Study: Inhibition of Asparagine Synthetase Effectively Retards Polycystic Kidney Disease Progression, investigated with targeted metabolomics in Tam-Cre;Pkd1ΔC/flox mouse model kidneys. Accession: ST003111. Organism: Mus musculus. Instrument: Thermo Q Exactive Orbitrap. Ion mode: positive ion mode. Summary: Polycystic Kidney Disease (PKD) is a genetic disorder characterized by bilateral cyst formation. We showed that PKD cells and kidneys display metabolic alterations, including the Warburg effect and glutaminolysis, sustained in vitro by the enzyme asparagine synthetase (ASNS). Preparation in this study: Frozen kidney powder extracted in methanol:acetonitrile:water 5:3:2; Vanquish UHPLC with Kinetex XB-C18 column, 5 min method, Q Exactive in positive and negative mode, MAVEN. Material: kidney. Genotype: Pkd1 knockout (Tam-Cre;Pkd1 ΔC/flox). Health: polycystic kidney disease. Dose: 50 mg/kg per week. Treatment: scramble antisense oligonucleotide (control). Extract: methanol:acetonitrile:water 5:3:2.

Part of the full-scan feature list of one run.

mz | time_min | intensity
294.155 | 0.69 | 8.9e5
115.050 | 0.69 | 8.8e5
245.161 | 0.69 | 8.5e5
136.076 | 0.69 | 8.4e5
311.160 | 0.69 | 8.3e5
186.076 | 0.69 | 8.2e5
290.160 | 0.69 | 8.1e5
188.092 | 0.69 | 8.1e5
189.087 | 0.69 | 8.0e5
364.065 | 0.69 | 8.0e5
281.149 | 0.69 | 7.6e5
245.149 | 0.69 | 7.2e5
262.128 | 0.69 | 7.2e5
365.192 | 0.69 | 7.1e5
233.149 | 0.69 | 6.9e5
213.123 | 0.69 | 6.8e5
170.081 | 0.69 | 6.8e5
469.105 | 0.69 | 6.8e5
201.087 | 0.69 | 6.6e5
139.050 | 0.69 | 6.6e5
290.135 | 0.69 | 6.4e5
313.139 | 0.69 | 6.3e5
221.092 | 0.69 | 6.2e5
153.041 | 0.69 | 6.1e5
234.145 | 0.69 | 6.1e5
298.097 | 0.69 | 6.0e5
174.149 | 0.69 | 5.9e5
176.128 | 0.69 | 5.9e5
156.065 | 0.69 | 5.8e5
148.097 | 0.69 | 5.7e5
222.079 | 0.69 | 5.7e5
664.324 | 0.69 | 5.6e5
174.076 | 0.69 | 5.5e5
246.145 | 0.69 | 5.5e5
285.156 | 0.69 | 5.4e5
254.102 | 0.69 | 5.3e5
154.060 | 0.69 | 5.3e5
246.091 | 0.69 | 5.3e5
162.058 | 0.69 | 5.2e5
190.107 | 0.69 | 5.0e5
